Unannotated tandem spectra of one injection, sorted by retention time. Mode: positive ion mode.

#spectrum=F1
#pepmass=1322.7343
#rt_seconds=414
m/z;intensité
298.177;12
397.246;59
455.269;31
468.319;19
496.315;143
583.325;71
593.367;24
827.432;304
926.502;21
950.570;22
1078.632;57
1322.739;1000

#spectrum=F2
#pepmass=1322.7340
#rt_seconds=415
m/z;intensité
298.178;18
376.188;14
397.246;59
455.267;30
496.314;147
583.326;68
827.430;304
926.501;24
1078.630;53
1322.738;1000

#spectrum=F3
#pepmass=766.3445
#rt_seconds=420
m/z;intensité
70.065;203
211.145;107
233.129;801
244.130;643
376.189;318
766.346;1000

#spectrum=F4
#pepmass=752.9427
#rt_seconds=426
m/z;intensité
70.065;63
126.055;23
195.112;29
211.145;27
215.140;61
263.140;238
326.208;87
360.192;1000
459.260;39
638.349;18
750.446;31

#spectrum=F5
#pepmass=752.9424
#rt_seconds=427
m/z;intensité
70.065;40
126.055;15
195.113;20
211.144;25
263.139;246
326.209;36
360.192;1000
409.246;13
459.262;42
638.353;18
750.446;13
751.437;28

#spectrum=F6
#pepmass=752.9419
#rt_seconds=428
m/z;intensité
70.065;36
72.081;18
126.055;13
197.128;15
211.144;21
263.140;243
308.198;15
326.207;15
360.192;1000
409.246;11
459.261;41
638.351;15
751.437;17

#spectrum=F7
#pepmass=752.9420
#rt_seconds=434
m/z;intensité
70.065;40
72.081;20
126.055;16
183.149;12
195.113;17
197.129;13
211.145;18
263.140;236
264.143;34
308.198;17
360.193;1000
361.196;224
409.246;15
459.261;48
537.305;14
621.877;11
638.353;25
650.390;11
751.437;25
752.943;144

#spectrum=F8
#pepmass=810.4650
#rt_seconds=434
m/z;intensité
70.065;19
126.055;12
195.112;13
200.140;27
228.135;15
263.139;184
308.197;15
360.193;1000
459.261;39
638.353;21

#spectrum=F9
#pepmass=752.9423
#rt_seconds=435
m/z;intensité
70.065;40
72.081;22
126.055;16
183.150;12
195.113;18
197.129;15
211.144;18
263.140;234
264.143;36
308.197;16
360.193;1000
360.441;11
361.195;232
409.245;14
459.261;52
537.305;15
621.877;13
638.353;27
650.390;12
751.437;26
752.944;157

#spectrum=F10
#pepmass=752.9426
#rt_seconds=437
m/z;intensité
70.065;41
72.081;22
126.055;16
183.150;13
195.113;19
197.129;14
211.145;19
263.140;234
264.143;37
308.198;17
360.193;1000
360.443;11
361.196;232
409.246;13
459.261;53
537.305;15
621.878;13
638.354;27
650.389;14
751.438;26
752.944;160

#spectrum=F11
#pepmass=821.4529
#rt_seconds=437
m/z;intensité
70.065;49
183.150;31
200.139;162
263.141;136
360.193;571
457.210;83
707.394;185
793.425;87
821.451;1000

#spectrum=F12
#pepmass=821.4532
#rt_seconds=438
m/z;intensité
70.065;90
200.140;263
228.135;127
244.131;119
263.140;231
360.193;1000
365.220;177
457.210;159
707.392;323
793.428;175

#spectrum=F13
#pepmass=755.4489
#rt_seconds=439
m/z;intensité
70.065;36
72.081;16
126.055;14
183.150;11
195.113;16
197.129;14
211.145;17
263.140;227
264.143;39
308.197;16
360.193;1000
360.442;10
361.196;240
409.246;14
459.261;52
537.304;14
621.879;13
638.353;24
650.389;11
751.437;18
752.945;126

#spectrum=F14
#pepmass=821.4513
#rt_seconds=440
m/z;intensité
70.065;89
200.140;310
228.135;120
244.130;77
263.139;220
360.193;1000
457.210;251
707.393;287
793.426;236

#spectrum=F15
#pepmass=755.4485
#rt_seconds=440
m/z;intensité
70.065;36
72.081;19
126.055;16
183.149;11
195.113;17
197.129;13
211.145;18
263.140;230
264.143;41
308.198;17
360.193;1000
360.442;10
361.196;245
409.245;13
459.261;52
537.305;14
621.878;14
638.354;22
650.390;11
751.437;21
752.945;126

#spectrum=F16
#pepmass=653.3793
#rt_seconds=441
m/z;intensité
70.065;246
101.071;45
147.077;94
197.129;118
229.156;56
244.130;1000
263.140;359
296.197;66
309.182;132
332.197;37
360.192;580
453.248;69
566.332;112
602.339;99
647.373;119
651.373;75
653.377;249

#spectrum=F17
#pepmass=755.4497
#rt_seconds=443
m/z;intensité
70.065;37
72.081;19
126.055;15
183.149;12
195.113;17
197.129;13
211.144;17
263.139;229
264.143;38
308.198;17
360.193;1000
361.196;239
409.245;13
459.261;51
537.305;14
621.878;12
638.353;23
650.390;10
751.437;20
752.944;124

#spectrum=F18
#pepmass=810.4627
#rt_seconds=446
m/z;intensité
70.065;31
126.055;10
200.141;23
228.135;17
263.140;225
308.199;19
360.193;1000
459.262;35
638.354;17
810.463;145

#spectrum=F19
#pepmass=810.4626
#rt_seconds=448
m/z;intensité
70.065;25
200.139;22
229.156;13
263.139;211
360.193;1000
459.262;33
638.352;15
810.462;175

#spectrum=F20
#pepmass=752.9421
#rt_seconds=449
m/z;intensité
70.065;40
72.081;21
126.055;17
183.150;11
195.113;17
197.129;15
211.145;17
263.140;234
264.143;35
308.197;16
360.193;1000
361.196;226
409.245;14
459.261;45
537.304;14
621.878;10
638.353;27
650.390;11
751.437;21
752.944;134

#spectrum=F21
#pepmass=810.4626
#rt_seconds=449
m/z;intensité
70.065;38
126.055;13
195.113;21
228.135;18
263.140;198
360.193;1000
459.261;38
638.353;20
810.463;181

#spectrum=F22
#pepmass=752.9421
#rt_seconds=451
m/z;intensité
70.065;38
72.081;22
126.055;15
183.150;14
195.113;17
197.129;14
211.145;19
263.140;236
264.143;37
308.198;14
360.193;1000
361.195;221
409.246;14
459.261;49
537.305;12
638.353;23
650.390;11
751.436;20
752.944;133

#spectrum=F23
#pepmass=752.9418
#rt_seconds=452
m/z;intensité
70.065;40
72.081;20
126.055;15
183.150;12
195.113;18
197.129;14
211.144;17
263.140;235
264.143;36
308.197;16
360.192;1000
361.195;220
409.245;14
459.260;47
537.305;12
638.353;21
650.390;11
751.436;20
752.943;123

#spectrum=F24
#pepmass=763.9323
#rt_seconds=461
m/z;intensité
70.065;139
183.149;148
211.145;172
263.140;165
360.192;507
707.392;115
762.376;39
763.934;1000

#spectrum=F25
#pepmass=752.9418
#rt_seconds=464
m/z;intensité
70.065;62
126.055;21
183.149;26
211.145;27
229.155;28
263.140;306
308.196;19
360.192;1000
459.263;36
537.303;12
752.944;142

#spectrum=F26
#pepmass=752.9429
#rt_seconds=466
m/z;intensité
70.065;69
126.055;16
195.113;27
211.145;29
229.155;39
263.140;297
360.193;1000
459.261;34
752.944;159

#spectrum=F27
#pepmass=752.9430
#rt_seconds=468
m/z;intensité
70.065;61
183.150;19
263.140;281
360.193;1000
752.943;196

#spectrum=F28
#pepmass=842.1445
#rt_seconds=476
m/z;intensité
70.065;105
101.071;29
227.103;266
230.113;55
296.196;72
344.182;829
455.266;86
566.328;126
583.324;171
602.342;62
799.468;108
842.146;1000

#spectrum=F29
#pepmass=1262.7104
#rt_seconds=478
m/z;intensité
344.183;427
472.241;53
583.325;110
926.499;144
1262.718;1000

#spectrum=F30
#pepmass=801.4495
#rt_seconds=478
m/z;intensité
70.065;65
263.140;234
360.193;1000
459.263;44
696.403;85

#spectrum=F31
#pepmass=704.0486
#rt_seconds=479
m/z;intensité
70.065;339
183.150;241
229.155;82
699.053;46
704.050;1000

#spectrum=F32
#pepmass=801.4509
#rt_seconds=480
m/z;intensité
70.065;43
197.129;23
229.155;25
263.140;239
308.197;31
360.193;1000
459.261;27
696.401;69

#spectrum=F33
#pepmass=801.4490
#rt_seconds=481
m/z;intensité
70.065;53
169.134;10
197.129;22
229.156;13
263.140;214
360.192;1000
391.235;13
409.245;30
459.263;35
537.304;15
638.351;27
696.401;66
801.451;104

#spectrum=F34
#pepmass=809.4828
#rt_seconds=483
m/z;intensité
70.065;68
195.113;39
229.154;64
263.140;73
360.192;329
473.277;1000
707.393;114

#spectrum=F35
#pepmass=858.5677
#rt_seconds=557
m/z;intensité
283.169;35
301.179;19
312.159;427
313.162;61
327.134;13
330.170;257
331.173;34
348.181;69
384.205;76
397.213;126
399.228;57
411.228;49
417.240;16
439.260;27
468.298;59
470.293;24
512.312;421
523.354;17
555.367;263
583.255;11
585.365;1000

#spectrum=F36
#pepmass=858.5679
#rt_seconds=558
m/z;intensité
283.169;41
301.180;28
312.160;444
313.163;60
327.135;11
330.170;284
348.181;80
384.204;91
397.213;137
399.228;58
411.229;53
417.238;19
439.259;29
468.299;62
512.312;450
523.355;19
555.367;244
585.365;1000

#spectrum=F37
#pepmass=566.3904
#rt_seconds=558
m/z;intensité
95.034;41
108.042;28
110.057;13
122.057;17
150.089;13
157.146;47
179.128;230
194.115;13
211.118;100
223.142;212
227.211;22
244.214;149
266.197;99
274.213;15
296.194;1000
297.197;80
312.160;29
330.170;21
512.313;21
555.366;21

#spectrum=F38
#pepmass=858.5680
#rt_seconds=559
m/z;intensité
283.168;53
300.111;42
301.180;30
312.159;549
313.162;71
330.170;340
348.181;84
384.205;111
386.198;20
397.213;165
399.228;75
411.228;64
417.238;18
439.259;38
468.298;85
470.294;28
512.312;502
523.355;21
555.367;276
585.364;1000

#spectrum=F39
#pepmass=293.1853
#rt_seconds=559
m/z;intensité
95.034;197
122.058;188
136.074;25
179.128;1000
200.096;86
211.118;474
223.142;814
240.180;93
249.185;118
250.149;65
266.197;398

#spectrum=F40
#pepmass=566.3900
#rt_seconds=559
m/z;intensité
95.034;45
108.042;27
110.058;15
122.057;19
150.088;14
157.146;63
179.128;249
194.115;15
211.118;109
223.142;221
227.211;27
244.214;188
266.196;104
274.212;18
296.194;1000
297.198;83
312.159;36
330.170;23
512.312;21
555.366;26

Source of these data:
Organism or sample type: Burkholderia cenocepacia
Instrument: impact II
This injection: medium: LB; dose: 30 uM; time: 24 h; strain: K56-2; extract: C18 solid-phase extraction
Data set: Burkholderia trimethoprim SCFM2vsLB
Keywords: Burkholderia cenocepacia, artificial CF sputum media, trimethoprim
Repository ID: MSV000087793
